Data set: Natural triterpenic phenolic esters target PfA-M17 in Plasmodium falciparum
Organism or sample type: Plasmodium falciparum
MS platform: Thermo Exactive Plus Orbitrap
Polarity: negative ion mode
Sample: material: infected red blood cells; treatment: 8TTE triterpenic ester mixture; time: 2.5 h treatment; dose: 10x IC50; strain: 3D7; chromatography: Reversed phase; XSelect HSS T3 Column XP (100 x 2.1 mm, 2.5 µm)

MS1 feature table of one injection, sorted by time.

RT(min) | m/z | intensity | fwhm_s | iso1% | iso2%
19.37 | 527.404 | 5.2e5 | 4 | - | -
19.37 | 320.199 | 4.8e5 | 7 | - | -
19.37 | 301.204 | 4.3e5 | 3 | - | -
19.37 | 556.430 | 4.1e5 | 3 | - | -
19.37 | 303.196 | 3.9e5 | 3 | - | -
19.37 | 278.211 | 3.9e5 | 7 | - | -
19.37 | 348.199 | 3.8e5 | 3 | - | -
19.38 | 325.248 | 2.0e6 | 4 | - | -
19.38 | 325.212 | 1.0e6 | 18 | - | -
19.38 | 391.271 | 6.0e5 | 3 | - | -
19.38 | 268.154 | 5.5e5 | 5 | - | -
19.38 | 349.211 | 5.2e5 | 6 | - | -
19.38 | 540.399 | 4.1e5 | 6 | - | -
19.39 | 609.518 | 3.4e6 | 6 | 45 | -
19.39 | 415.316 | 2.5e6 | 7 | 27 | -
19.39 | 608.534 | 2.4e6 | 4 | 47 | -
19.39 | 627.529 | 1.3e6 | 4 | 35 | -
19.39 | 326.315 | 9.7e5 | 8 | - | -
19.39 | 576.399 | 7.6e5 | 4 | - | -
19.39 | 318.208 | 5.4e5 | 4 | - | -
19.39 | 326.290 | 4.0e5 | 3 | - | -
19.40 | 583.503 | 1.6e6 | 4 | 44 | -
19.40 | 647.534 | 1.0e6 | 4 | 43 | -
19.40 | 649.488 | 8.9e5 | 4 | - | -
19.40 | 624.528 | 8.8e5 | 4 | 39 | -
19.40 | 555.471 | 7.7e5 | 6 | - | -
19.40 | 656.482 | 7.5e5 | 6 | - | -
19.40 | 592.539 | 7.1e5 | 3 | - | -
19.40 | 432.329 | 5.7e5 | 5 | - | -
19.40 | 683.493 | 5.1e5 | 4 | - | -
19.40 | 705.550 | 4.9e5 | 3 | - | -
19.40 | 626.545 | 4.5e5 | 5 | - | -
19.40 | 573.482 | 3.8e5 | 3 | - | -
19.41 | 290.196 | 2.2e6 | 20 | - | -
19.41 | 668.482 | 1.4e6 | 4 | 33 | -
19.41 | 624.456 | 1.3e6 | 5 | 32 | -
19.41 | 723.561 | 1.3e6 | 4 | 38 | -
19.41 | 611.534 | 1.1e6 | 5 | 42 | -
19.41 | 652.489 | 9.7e5 | 6 | 48 | -
19.41 | 719.529 | 9.4e5 | 5 | 41 | -
19.41 | 663.466 | 8.6e5 | 4 | 36 | -
19.41 | 569.487 | 8.5e5 | 4 | 41 | -
19.41 | 721.545 | 7.8e5 | 4 | 58 | -
19.41 | 623.497 | 5.9e5 | 4 | - | -
19.41 | 651.528 | 5.7e5 | 4 | - | -
19.41 | 408.307 | 5.7e5 | 5 | - | -
19.41 | 716.530 | 5.7e5 | 4 | - | -
19.41 | 707.492 | 5.3e5 | 3 | - | -
19.41 | 681.477 | 5.3e5 | 5 | - | -
19.41 | 682.461 | 5.3e5 | 4 | - | -
19.41 | 553.456 | 5.2e5 | 6 | - | -
19.41 | 537.461 | 5.2e5 | 4 | - | -
19.41 | 614.435 | 5.0e5 | 9 | - | -
19.41 | 640.560 | 5.0e5 | 5 | - | -
19.41 | 557.487 | 4.4e5 | 5 | - | -
19.41 | 640.524 | 4.2e5 | 4 | - | -
19.41 | 666.612 | 4.0e5 | 3 | - | -
19.41 | 330.246 | 3.8e5 | 6 | - | -
19.41 | 621.518 | 3.8e5 | 3 | - | -
19.41 | 682.517 | 3.8e5 | 3 | - | -
19.41 | 485.430 | 3.8e5 | 4 | - | -
19.42 | 387.325 | 4.2e6 | 5 | 18 | 99
19.42 | 313.212 | 3.4e6 | 10 | 18 | -
19.42 | 386.326 | 2.7e6 | 5 | - | -
19.42 | 356.206 | 2.5e6 | 6 | 24 | -
19.42 | 373.232 | 1.9e6 | 12 | 21 | -
19.42 | 694.570 | 1.1e6 | 3 | 41 | -
19.42 | 362.282 | 8.3e5 | 6 | - | -
19.42 | 692.482 | 7.9e5 | 4 | - | -
19.42 | 402.337 | 7.4e5 | 5 | - | -
19.42 | 688.487 | 6.6e5 | 4 | 47 | -
19.42 | 610.550 | 5.4e5 | 5 | - | -
19.42 | 472.286 | 5.3e5 | 6 | - | -
19.42 | 429.275 | 4.9e5 | 4 | - | -
19.42 | 739.556 | 4.5e5 | 5 | - | -
19.42 | 684.477 | 4.0e5 | 6 | - | -
19.42 | 709.508 | 4.0e5 | 4 | - | -
19.42 | 707.529 | 4.0e5 | 5 | - | -
19.42 | 430.279 | 4.0e5 | 3 | - | -
19.43 | 357.274 | 3.3e6 | 6 | 21 | -
19.43 | 716.482 | 1.8e6 | 4 | 42 | -
19.43 | 527.477 | 1.3e6 | 4 | 35 | -
19.43 | 634.477 | 1.2e6 | 10 | 38 | -
19.43 | 473.282 | 1.1e6 | 6 | - | -
19.43 | 665.519 | 9.5e5 | 3 | 40 | -
19.43 | 665.483 | 9.2e5 | 4 | - | -
19.43 | 579.471 | 8.3e5 | 3 | - | -
19.43 | 543.221 | 7.2e5 | 5 | - | -
19.43 | 607.503 | 7.2e5 | 6 | 43 | -
19.43 | 720.513 | 6.9e5 | 4 | - | -
19.43 | 269.222 | 6.5e5 | 6 | - | -
19.43 | 690.503 | 6.3e5 | 4 | - | -
19.43 | 270.195 | 5.8e5 | 3 | - | -
19.43 | 403.235 | 5.7e5 | 6 | - | -
19.43 | 664.451 | 5.4e5 | 7 | - | -
19.43 | 519.450 | 5.1e5 | 3 | - | -
19.43 | 723.525 | 4.3e5 | 4 | - | -
19.44 | 593.523 | 2.2e6 | 4 | 43 | -
19.44 | 681.513 | 9.9e5 | 4 | - | -
19.44 | 662.581 | 7.7e5 | 5 | 39 | -
19.44 | 678.466 | 6.3e5 | 4 | - | -
19.45 | 260.185 | 4.4e6 | 4 | 16 | -
19.45 | 636.456 | 3.9e6 | 3 | 37 | -
19.45 | 595.503 | 3.2e6 | 4 | 41 | -
19.45 | 568.430 | 2.7e6 | 5 | 31 | -
19.45 | 320.222 | 2.5e6 | 6 | 23 | -
19.45 | 336.289 | 5.5e5 | 4 | - | -
19.45 | 366.300 | 4.6e5 | 4 | - | -
19.45 | 597.519 | 4.3e5 | 4 | - | -
19.45 | 550.420 | 4.1e5 | 5 | - | -
19.45 | 364.259 | 4.1e5 | 12 | - | -
19.45 | 566.451 | 4.0e5 | 2 | - | -
19.46 | 325.201 | 3.0e6 | 10 | 19 | -
19.46 | 408.237 | 1.9e6 | 6 | 24 | -
19.46 | 469.362 | 1.4e6 | 4 | 25 | -
19.46 | 336.217 | 1.2e6 | 43 | 23 | -
19.46 | 625.513 | 1.1e6 | 7 | 45 | -
19.46 | 617.414 | 9.1e5 | 3 | - | -
19.46 | 553.420 | 6.9e5 | 5 | - | -
19.46 | 582.409 | 3.8e5 | 7 | - | -
19.47 | 551.404 | 3.1e6 | 4 | 32 | -
19.47 | 567.399 | 2.0e6 | 4 | 33 | -
19.47 | 535.409 | 1.5e6 | 4 | 32 | -
19.47 | 703.534 | 1.5e6 | 4 | 48 | -
19.47 | 499.373 | 8.9e5 | 3 | - | -
19.47 | 495.342 | 7.2e5 | 4 | - | -
19.47 | 330.207 | 6.9e5 | 4 | - | -
19.47 | 374.214 | 6.8e5 | 6 | - | -
19.47 | 691.497 | 5.3e5 | 6 | - | -
19.47 | 304.167 | 5.2e5 | 4 | - | -
19.47 | 591.435 | 4.9e5 | 8 | - | -
19.47 | 497.357 | 4.7e5 | 6 | - | -
19.47 | 737.541 | 4.6e5 | 3 | - | -
19.47 | 650.543 | 4.5e5 | 6 | - | -
19.47 | 557.414 | 4.2e5 | 5 | - | -
19.47 | 565.383 | 4.0e5 | 4 | - | -
19.47 | 622.477 | 3.8e5 | 5 | - | -
19.48 | 604.467 | 1.9e6 | 3 | 40 | -
19.48 | 581.414 | 1.8e6 | 5 | 29 | -
19.48 | 360.218 | 1.5e6 | 4 | - | -
19.48 | 565.419 | 1.0e6 | 6 | - | -
19.48 | 638.472 | 9.2e5 | 5 | 37 | -
19.48 | 569.415 | 7.6e5 | 8 | - | -
19.48 | 566.415 | 6.0e5 | 7 | - | -
19.48 | 620.461 | 4.8e5 | 6 | - | -
19.48 | 527.368 | 4.3e5 | 9 | - | -
19.48 | 266.194 | 3.8e5 | 5 | - | -
19.49 | 384.274 | 9.9e5 | 4 | - | -
19.49 | 355.295 | 8.6e5 | 15 | - | -
19.49 | 263.212 | 8.4e5 | 5 | - | -
19.49 | 620.424 | 7.9e5 | 4 | 36 | -
19.49 | 598.441 | 7.4e5 | 12 | - | -
19.49 | 452.384 | 7.0e5 | 5 | - | -
19.49 | 341.316 | 4.2e5 | 5 | - | -
19.49 | 373.241 | 4.2e5 | 13 | - | -
19.49 | 413.336 | 4.1e5 | 12 | - | -
19.49 | 277.191 | 3.9e5 | 61 | - | -
19.49 | 323.233 | 2.9e6 | 6 | 20 | -
19.49 | 384.257 | 2.0e6 | 6 | - | -
19.49 | 404.225 | 6.4e5 | 5 | - | -
19.49 | 359.210 | 6.1e5 | 4 | - | -
19.49 | 618.445 | 4.7e5 | 4 | - | -
19.49 | 356.262 | 4.7e5 | 20 | - | -
19.49 | 564.398 | 4.0e5 | 5 | - | -
19.50 | 280.178 | 1.6e6 | 4 | 16 | -
19.50 | 293.186 | 1.3e6 | 6 | 20 | -
19.50 | 295.238 | 6.6e5 | 6 | - | -
19.50 | 648.456 | 5.4e5 | 16 | - | -
19.50 | 606.409 | 5.1e5 | 5 | - | -
19.50 | 594.409 | 4.1e5 | 13 | - | -
19.51 | 279.159 | 3.6e6 | 4 | 17 | -
19.51 | 536.368 | 2.8e6 | 4 | 32 | -
19.51 | 609.456 | 2.5e6 | 4 | 34 | -
19.51 | 294.206 | 2.4e6 | 6 | 19 | -
19.51 | 636.529 | 2.3e6 | 7 | 41 | -
19.51 | 409.269 | 2.0e6 | 8 | 26 | -
19.51 | 603.435 | 2.0e6 | 4 | 35 | -
19.51 | 359.290 | 1.9e6 | 7 | 20 | -
19.51 | 633.445 | 1.5e6 | 4 | 39 | -
19.51 | 622.440 | 1.3e6 | 5 | 33 | -
19.51 | 592.430 | 1.3e6 | 6 | 37 | -
19.51 | 354.263 | 8.0e5 | 16 | - | -
19.51 | 265.180 | 7.5e5 | 7 | - | -
19.51 | 597.409 | 6.0e5 | 7 | - | -
19.51 | 589.383 | 5.5e5 | 3 | - | -
19.51 | 552.399 | 4.9e5 | 5 | - | -
19.51 | 702.503 | 4.5e5 | 6 | - | -
19.51 | 745.509 | 4.5e5 | 3 | - | -
19.51 | 483.305 | 4.2e5 | 6 | - | -
19.51 | 275.128 | 4.1e5 | 4 | - | -
19.51 | 328.239 | 4.1e5 | 7 | - | -
19.51 | 636.420 | 3.8e5 | 4 | - | -
19.52 | 286.201 | 3.4e6 | 12 | 18 | -
19.52 | 435.284 | 3.4e6 | 6 | 26 | -
19.52 | 349.248 | 1.8e6 | 9 | 23 | -
19.52 | 306.206 | 1.1e6 | 8 | - | -
19.52 | 588.399 | 5.8e5 | 3 | - | -
19.52 | 469.326 | 4.4e5 | 9 | - | -
19.53 | 312.217 | 4.0e6 | 8 | 19 | -
19.53 | 278.175 | 3.2e6 | 6 | 18 | -
